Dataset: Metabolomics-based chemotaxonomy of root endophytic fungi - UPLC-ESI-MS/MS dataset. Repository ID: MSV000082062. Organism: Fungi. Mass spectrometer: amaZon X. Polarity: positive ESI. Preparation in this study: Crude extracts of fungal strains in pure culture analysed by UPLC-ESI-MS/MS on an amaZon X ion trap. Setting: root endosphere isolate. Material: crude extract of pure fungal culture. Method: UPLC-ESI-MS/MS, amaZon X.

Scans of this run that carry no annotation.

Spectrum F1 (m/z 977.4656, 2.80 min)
{"mz_values": [501.811,502.793,655.009,657.975,668.932,671.035,671.966,672.988,674.105,689.025,691.002,706.951,707.999,708.997,710.032,710.516,725.090,726.061,726.542,727.016,727.515,728.010,728.952,768.997,770.072,770.995,771.917,772.142,929.119,930.061,931.042,932.050,933.076], "intensity_values": [4,2,6,6,3,15,5,16,5,7,4,4,2,29,12,2,19,10,4,100,6,43,10,5,4,26,13,4,4,5,24,12,2]}

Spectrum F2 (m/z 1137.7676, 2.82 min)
{"mz_values": [428.892,500.849,501.856,502.873,558.728,654.976,655.954,657.972,659.053,671.019,672.031,673.008,674.017,689.022,691.013,706.908,708.997,710.009,710.959,725.062,726.093,727.046,727.378,727.985,728.221,729.014,929.107,930.064,930.370,931.109,932.073,933.083], "intensity_values": [2,5,8,6,2,7,4,10,5,8,4,15,10,2,4,2,21,11,2,13,5,100,3,30,3,8,4,4,2,18,7,5]}

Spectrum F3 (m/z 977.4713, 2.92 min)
{"mz_values": [501.754,502.693,503.009,530.893,566.870,657.928,670.963,671.978,672.949,674.046,688.962,690.841,691.438,691.953,694.054,708.035,709.025,710.042,724.982,725.571,726.007,727.013,727.603,727.960,728.988,729.151,769.949,770.973,772.018,773.001,773.246,800.022,930.959,931.253,931.854,932.189], "intensity_values": [4,7,3,4,6,3,10,4,10,3,8,3,2,4,3,3,29,13,16,3,16,100,5,44,6,3,4,23,6,3,3,4,14,4,4,4]}

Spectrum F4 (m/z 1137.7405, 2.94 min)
{"mz_values": [475.897,501.686,557.625,640.585,655.924,657.992,658.997,672.924,708.929,709.111,710.055,710.252,711.053,725.033,726.996,728.033,728.834,729.054,755.053,789.866,825.119,857.042,872.116,919.931,930.123,930.872,931.129,931.686,932.034,933.088,1054.554,1056.459,1076.181,1081.461,1089.393,1120.206], "intensity_values": [4,6,5,9,10,8,7,18,16,9,9,4,5,10,100,53,8,12,5,4,6,10,5,4,7,6,10,7,11,18,7,7,6,11,8,6]}

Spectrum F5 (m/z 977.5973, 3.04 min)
{"mz_values": [522.875,529.803,609.931,657.032,668.366,690.148,696.010,696.982,706.117,708.219,714.935,725.053,725.928,726.957,727.957,729.008,749.115,754.191,754.445,755.096,755.370,769.684,770.045,770.894,805.991,806.204,847.179,859.898,886.180,887.215,912.961,939.900,958.150,958.836,959.032,960.160], "intensity_values": [15,11,22,19,10,11,23,26,11,17,9,15,11,100,25,95,10,15,10,9,9,16,17,18,19,11,18,14,12,16,30,19,14,10,34,24]}

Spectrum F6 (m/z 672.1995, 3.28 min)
{"mz_values": [439.928,461.883,462.861,465.962,466.875,467.934,468.917,533.443,540.062,540.516], "intensity_values": [2,17,7,8,3,100,25,2,2,5]}

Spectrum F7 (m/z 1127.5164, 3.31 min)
{"mz_values": [534.868,688.013,703.050,703.990,705.989,706.962,719.083,720.082,720.998,721.344,721.944,722.944,921.021,922.015,923.000,923.829,924.044], "intensity_values": [4,2,5,5,10,5,21,13,100,2,43,6,2,3,8,2,3]}

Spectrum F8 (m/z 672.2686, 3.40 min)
{"mz_values": [460.782,461.864,462.843,465.972,466.942,467.911,468.910,490.210,532.989,533.267,533.542,534.136,539.804,540.138,540.464,540.714,541.255,541.836], "intensity_values": [2,54,15,4,5,100,25,2,3,4,3,2,3,6,5,2,2,2]}

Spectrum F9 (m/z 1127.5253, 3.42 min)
{"mz_values": [534.849,703.067,703.966,705.994,706.988,719.019,719.992,720.959,721.929,722.972,885.940,920.962,921.986,922.924,924.048], "intensity_values": [4,5,3,9,5,16,11,100,34,4,2,2,4,11,5]}

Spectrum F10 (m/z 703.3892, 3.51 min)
{"mz_values": [241.897,242.066,252.991,420.835,428.748,433.958,443.736,444.815,445.860,446.803,461.846,462.497,462.902,463.881,497.025,498.907,501.010,502.865,512.560,516.897,517.090,532.957,533.289,533.619,534.448,540.143,558.393,558.751,558.954,576.161,576.814,577.090,577.517,578.022,578.587,610.022], "intensity_values": [17,6,4,3,4,4,19,3,9,8,100,3,32,8,4,12,7,4,4,4,7,8,17,6,6,5,3,7,4,15,3,12,4,5,4,5]}

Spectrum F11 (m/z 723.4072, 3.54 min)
{"mz_values": [244.116,426.835,443.272,445.817,457.900,460.305,460.963,461.838,462.894,467.838,468.121,471.115,474.865,477.022,501.727,511.036,512.678,512.966,518.902,519.792,520.109,520.954,532.992,533.193,533.455,534.736,540.834,547.429,660.115,680.190,704.712,705.065,705.770,706.107,707.104,711.715], "intensity_values": [6,4,7,8,4,8,3,30,18,4,4,4,5,4,6,5,5,4,10,10,13,6,6,8,5,7,5,6,4,5,12,100,6,53,18,5]}

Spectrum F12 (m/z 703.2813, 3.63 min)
{"mz_values": [242.010,344.929,396.897,408.834,416.866,436.977,437.834,438.804,444.772,447.959,452.882,462.030,462.799,463.878,466.897,476.866,480.021,498.147,499.959,533.294,535.991,538.867,546.615,549.308,576.314,576.639,613.084,639.053,656.148,657.053,659.179,671.053,679.272,684.014,684.243,684.743], "intensity_values": [24,15,22,13,13,21,9,10,14,18,29,100,18,28,11,13,25,16,24,23,12,18,20,16,34,32,35,11,21,11,42,27,11,11,35,24]}

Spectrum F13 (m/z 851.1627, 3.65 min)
{"mz_values": [383.772,436.981,437.981,465.001,505.943,528.022,562.960,564.978,569.177,570.014,584.946,585.337,587.974,588.886,590.097,590.775,601.239,605.063,614.554,644.058,645.049,646.991,674.289,683.806,729.991,759.367,762.272,767.871,768.973,769.985,791.028,816.099,820.948,826.772,833.025,833.816], "intensity_values": [6,100,35,5,9,5,6,5,5,11,17,7,9,21,10,7,8,6,5,6,7,13,5,5,6,6,10,11,9,31,6,13,9,6,14,6]}

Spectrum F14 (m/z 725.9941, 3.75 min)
{"mz_values": [443.759,461.903,462.860,463.999,470.840,473.827,479.850,485.905,503.927,505.010,519.924,520.780,521.000,521.947,522.962,533.392,689.603,689.837,690.073,706.064,707.101,708.037], "intensity_values": [2,23,8,2,2,2,4,3,12,5,5,2,2,100,24,5,2,2,3,3,3,3]}

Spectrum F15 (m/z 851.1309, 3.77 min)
{"mz_values": [468.088,537.679,541.043,563.956,576.084,583.179,588.936,591.884,601.037,608.041,609.013,609.904,611.111,628.969,640.991,645.007,646.119,646.978,647.471,648.212,657.962,678.022,679.903,691.868,742.962,767.956,768.925,769.967,770.371,775.835,788.012,793.126,818.969,820.898,832.145,833.186], "intensity_values": [8,9,11,8,11,14,15,19,21,8,12,28,7,8,12,19,25,13,10,15,8,7,8,9,10,100,44,60,16,8,13,12,15,9,19,23]}

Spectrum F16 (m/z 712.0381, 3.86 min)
{"mz_values": [328.959,398.835,415.856,417.804,433.745,437.897,449.939,459.830,461.802,462.078,462.884,463.836,465.892,466.911,467.740,469.857,470.003,470.772,484.301,489.909,505.905,507.939,514.991,515.558,515.840,518.050,532.590,533.194,534.037,540.890,586.732,691.832,692.127,692.951,693.898,694.153], "intensity_values": [14,10,13,8,17,9,19,10,100,17,52,15,12,17,10,17,14,10,9,11,24,66,12,11,12,12,16,26,11,9,10,29,29,19,8,9]}

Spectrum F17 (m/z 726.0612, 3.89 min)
{"mz_values": [417.869,418.928,431.774,434.772,446.836,455.772,461.944,462.923,472.859,476.804,483.952,495.930,515.990,519.897,521.936,522.925,524.330,532.959,533.796,546.999,548.617,549.116,549.860,550.835,597.178,602.649,612.086,652.866,667.991,679.960,690.085,690.959,694.899,707.053,708.017,708.959], "intensity_values": [10,17,10,19,19,9,70,37,20,14,32,27,9,25,100,46,9,14,38,18,13,16,23,18,12,9,14,15,10,11,15,11,17,26,39,10]}

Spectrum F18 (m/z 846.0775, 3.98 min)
{"mz_values": [430.885,431.902,459.913,460.863,468.872,502.165,517.975,519.965,521.040,536.009,537.020,538.044,545.979,553.964,563.983,565.098,580.063,581.081,581.581,581.998,582.371,583.003,584.013,588.044,598.952,668.077,735.242,799.992,800.227,809.990,826.212,826.821,827.229,828.170], "intensity_values": [2,5,5,3,4,2,2,11,5,3,2,3,3,2,8,7,8,7,5,100,2,36,2,4,2,2,2,2,2,4,4,3,2,2]}

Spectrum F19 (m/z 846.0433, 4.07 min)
{"mz_values": [443.959,452.741,461.892,515.930,523.991,540.349,561.968,563.073,565.053,566.140,577.775,577.979,578.819,580.014,580.828,581.049,582.962,583.103,583.926,584.930,589.149,590.980,591.992,593.043,594.009,636.971,643.057,779.183,780.306,796.237,809.241,810.163,826.163,827.084,827.617,829.290], "intensity_values": [19,15,20,13,13,16,13,15,27,14,24,27,34,46,23,16,100,16,31,18,14,22,25,18,23,34,14,15,14,24,22,24,18,43,19,24]}

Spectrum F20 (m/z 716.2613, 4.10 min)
{"mz_values": [431.837,434.835,443.779,445.851,446.766,461.856,462.871,463.742,464.045,464.839,465.738,466.023,468.140,469.897,474.959,475.954,493.932,496.157,506.461,508.948,510.896,511.947,512.216,512.975,532.992,533.434,664.022,669.249,673.010,678.991,679.218,682.303,696.366,696.956,698.086,698.322], "intensity_values": [24,20,14,44,13,100,30,25,17,18,15,12,24,14,15,15,14,18,13,12,47,87,14,15,18,14,22,15,15,19,13,23,17,14,30,20]}

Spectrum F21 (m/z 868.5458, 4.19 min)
{"mz_values": [414.076,415.142,602.021,722.450,723.378,724.330,850.482,851.477,852.150,852.427,853.563,866.447], "intensity_values": [3,2,2,14,15,2,100,44,2,11,2,10]}

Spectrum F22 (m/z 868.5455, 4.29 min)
{"mz_values": [414.141,461.866,476.898,619.871,620.397,629.045,704.513,705.197,722.447,723.388,771.658,848.963,849.387,850.043,850.473,850.762,851.467,852.449,866.462], "intensity_values": [2,2,2,3,2,2,2,6,11,5,2,2,4,3,100,6,56,15,11]}

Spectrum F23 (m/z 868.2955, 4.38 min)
{"mz_values": [367.839,414.092,463.866,508.898,528.834,536.178,549.887,568.029,586.923,598.096,600.046,601.050,602.086,603.086,614.924,664.869,704.377,720.322,721.241,722.332,727.273,736.303,777.187,777.867,778.245,779.207,789.619,805.054,806.218,820.126,849.276,850.370,850.554,851.520,852.600,866.450], "intensity_values": [4,4,5,5,9,4,4,4,6,6,6,7,7,4,4,7,5,6,6,7,9,3,9,5,7,4,4,5,5,4,19,22,11,12,14,100]}

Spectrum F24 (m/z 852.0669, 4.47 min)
{"mz_values": [319.832,320.943,371.749,373.923,389.883,407.474,407.874,408.868,408.990,409.850,461.899,468.116,497.522,498.008,498.752,533.045,548.006,549.829,550.081,551.015,566.046,566.713,567.361,568.013,570.995,582.999,584.068,585.031,585.715,586.057,586.958,588.175,602.103,832.053,833.952,850.479], "intensity_values": [23,7,7,7,16,12,29,33,7,8,7,7,7,11,7,7,9,15,16,8,13,7,7,30,7,18,30,20,21,72,20,10,9,12,14,100]}

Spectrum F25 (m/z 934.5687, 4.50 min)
{"mz_values": [393.028,400.897,464.073,466.972,505.103,508.928,582.460,632.091,633.018,650.137,650.996,652.886,666.090,667.043,668.026,669.050,670.095,681.923,684.987,691.086,786.103,811.263,854.169,871.155,873.215,885.194,886.260,887.195,898.239,899.103,900.139,901.367,914.846,915.214,916.247,917.203], "intensity_values": [7,7,8,8,6,9,7,15,9,13,9,6,7,27,100,34,19,11,8,9,7,7,10,6,7,10,8,17,9,9,10,11,9,15,31,21]}

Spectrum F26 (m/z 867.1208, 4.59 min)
{"mz_values": [324.834,353.085,365.866,378.060,380.142,394.197,396.147,398.022,412.143,413.085,414.144,540.250,574.325,576.230,587.923,599.056,601.016,604.976,665.022,710.084,720.353,721.389,722.355,722.704,723.350,724.272,760.026,773.460,830.205,836.384,848.077,848.334,849.234,850.473,851.517,865.409], "intensity_values": [3,5,3,3,4,5,7,3,41,12,26,4,3,8,3,5,3,4,3,3,72,52,100,3,51,4,3,3,3,6,6,3,4,57,16,6]}

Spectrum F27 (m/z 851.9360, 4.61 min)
{"mz_values": [410.971,477.712,484.897,508.245,509.905,510.939,530.022,541.867,568.825,570.861,582.068,584.168,585.120,586.078,587.014,588.036,588.942,590.041,591.143,593.925,595.081,597.336,598.024,599.084,600.137,602.261,604.424,705.053,792.207,804.109,814.232,815.208,832.154,832.373,833.024,835.269], "intensity_values": [30,56,33,31,31,38,30,27,37,46,36,41,76,93,28,68,47,32,39,28,35,38,63,32,34,45,38,41,54,30,57,40,100,32,66,47]}

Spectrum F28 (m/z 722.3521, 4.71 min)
{"mz_values": [355.084,357.022,378.147,394.873,396.085,398.105,408.217,414.088,414.262,415.097,416.147,435.959,514.047,517.084,517.965,556.060,576.283,577.203,577.381,578.263,579.066,651.990,657.210,659.991,685.209,685.900,687.244,693.054,703.135,704.091,704.383,705.029,705.313,706.135,720.212,720.431], "intensity_values": [8,7,8,7,6,5,9,50,21,17,8,6,11,5,5,5,100,25,10,32,7,11,8,9,7,9,10,5,21,9,9,12,10,11,13,22]}

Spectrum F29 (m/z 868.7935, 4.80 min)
{"mz_values": [378.135,396.138,397.178,398.107,414.159,415.202,478.135,518.084,518.974,536.041,537.046,554.037,555.107,556.113,599.121,600.180,615.049,615.925,616.196,617.118,618.119,619.055,722.351,723.347,724.377,804.175,805.140,821.286,850.474,851.459,852.509,853.432,866.532], "intensity_values": [8,5,3,3,7,3,2,7,3,2,3,7,8,3,2,3,2,3,3,58,49,35,34,22,10,5,3,3,100,42,10,2,6]}

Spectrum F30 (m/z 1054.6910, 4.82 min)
{"mz_values": [460.103,461.928,462.986,477.949,479.055,497.165,511.034,518.031,520.091,534.013,536.071,537.069,538.041,539.105,552.041,553.047,554.112,554.551,555.020,555.453,556.079,556.480,556.842,557.073,747.082,785.878,786.369,802.209,803.113,803.365,803.579,804.200,804.439,805.237,822.341,824.198], "intensity_values": [3,10,3,18,10,5,3,11,10,3,37,7,31,11,6,3,99,5,20,3,19,4,3,6,4,4,3,12,9,14,5,100,8,24,3,3]}

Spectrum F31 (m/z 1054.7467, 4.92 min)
{"mz_values": [512.084,527.928,534.998,547.215,557.212,563.056,565.062,585.082,587.095,588.082,615.116,750.215,769.054,782.365,783.681,789.054,797.178,800.143,801.367,802.053,804.167,805.145,813.117,825.243,826.084,848.602,869.399,958.047,983.178,1018.396,1035.218,1035.920,1036.244,1038.350,1039.368,1046.289], "intensity_values": [25,31,21,38,19,20,31,34,51,21,19,19,40,37,22,21,25,19,21,20,62,100,28,29,27,18,18,35,22,36,27,47,18,25,20,25]}

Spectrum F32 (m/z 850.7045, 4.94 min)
{"mz_values": [364.080,365.088,379.114,380.174,381.229,396.056,397.069,398.128,439.866,525.928,585.991,596.046,597.928,599.159,600.194,601.085,606.022,607.080,607.996,608.941,646.959,704.366,705.364,706.348,707.382,750.307,756.147,762.240,768.835,771.055,783.992,789.303,801.085,814.028,831.114,833.184], "intensity_values": [14,10,20,15,5,25,8,6,5,7,9,5,6,8,5,5,19,6,7,7,7,100,57,54,18,7,7,5,6,6,5,6,8,8,8,12]}

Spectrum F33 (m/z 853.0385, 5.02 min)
{"mz_values": [380.168,381.162,398.142,399.183,560.311,706.437,706.845,707.397,708.391,709.484], "intensity_values": [3,2,28,13,4,100,2,73,24,4]}

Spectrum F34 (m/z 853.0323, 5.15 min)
{"mz_values": [380.238,381.199,398.163,399.155,560.316,706.399,707.401,708.396,709.399,851.510], "intensity_values": [3,2,30,11,3,100,75,24,5,4]}

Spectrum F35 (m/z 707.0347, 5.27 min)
{"mz_values": [380.284,382.146,383.941,398.169,398.936,399.170,420.866,449.022,451.896,454.865,461.912,470.178,481.273,505.022,528.147,560.268,561.279,562.178,562.324,563.116,563.370,615.303,625.053,636.317,642.085,644.178,651.116,652.616,673.085,688.542,689.275,690.235,691.147], "intensity_values": [8,2,2,37,3,11,4,3,2,2,4,2,3,2,4,100,33,7,6,2,4,3,4,4,3,4,2,3,2,6,4,8,2]}

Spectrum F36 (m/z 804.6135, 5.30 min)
{"mz_values": [377.053,460.044,465.051,508.086,509.053,518.011,523.054,524.075,534.967,536.071,537.095,538.057,541.115,542.075,546.897,550.991,551.916,553.020,553.275,554.047,555.018,555.438,570.132,571.023,572.194,579.779,596.928,740.211,758.077,769.203,774.286,785.081,785.622,786.260,787.139,789.258], "intensity_values": [10,10,13,16,15,39,10,16,21,68,18,28,10,12,13,12,14,23,12,100,37,10,16,15,27,12,11,19,11,10,11,30,10,60,25,11]}

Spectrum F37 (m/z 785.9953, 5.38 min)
{"mz_values": [261.994,308.837,331.016,465.086,480.921,482.950,483.930,488.116,489.992,490.993,506.020,516.017,517.986,519.013,522.029,525.057,533.955,534.983,535.191,536.052,537.165,538.128,552.063,553.098,554.102,555.045,637.178,695.085,735.993,736.998,750.116,765.986,766.213,767.161,767.943,769.175], "intensity_values": [5,5,4,5,6,8,6,9,5,10,23,9,26,10,10,5,28,5,11,43,11,6,80,22,100,31,4,6,9,5,8,9,5,20,14,12]}

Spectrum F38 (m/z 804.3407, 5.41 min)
{"mz_values": [405.944,480.984,482.016,482.971,483.873,490.093,491.042,504.974,507.069,518.063,519.087,524.084,534.016,535.010,536.107,537.078,552.052,552.767,553.047,553.665,554.106,554.730,555.085,571.013,572.073,577.077,583.104,587.779,673.932,686.991,757.326,767.215,768.158,785.237,786.117,787.124], "intensity_values": [4,7,6,14,4,4,4,5,4,11,4,5,14,13,34,26,24,5,42,6,100,14,28,4,7,4,4,4,4,6,5,5,4,18,25,11]}

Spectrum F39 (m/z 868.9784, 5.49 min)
{"mz_values": [363.959,380.212,382.194,396.032,414.131,418.929,615.513,618.135,636.054,639.960,722.392,723.333,794.463,808.494,809.415,811.272,822.210,822.415,822.778,836.472,837.382,837.590,838.473,839.482,848.308,850.459,851.424,852.470,853.466], "intensity_values": [3,5,3,4,5,3,2,3,3,3,16,6,10,11,3,3,2,5,2,75,29,4,9,5,2,100,77,12,5]}

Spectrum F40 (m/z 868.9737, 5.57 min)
{"mz_values": [380.095,414.119,414.963,440.952,460.915,462.144,462.921,539.238,559.968,584.962,598.934,615.983,619.243,627.284,633.077,634.012,634.913,636.047,678.278,722.335,723.399,781.303,803.835,810.397,821.064,822.149,822.509,836.453,837.400,838.449,849.273,850.402,850.546,851.414,852.223,852.498], "intensity_values": [6,7,6,8,9,6,6,7,8,6,6,7,10,8,10,8,7,7,12,10,9,7,7,6,7,9,9,57,39,32,9,100,22,72,9,6]}
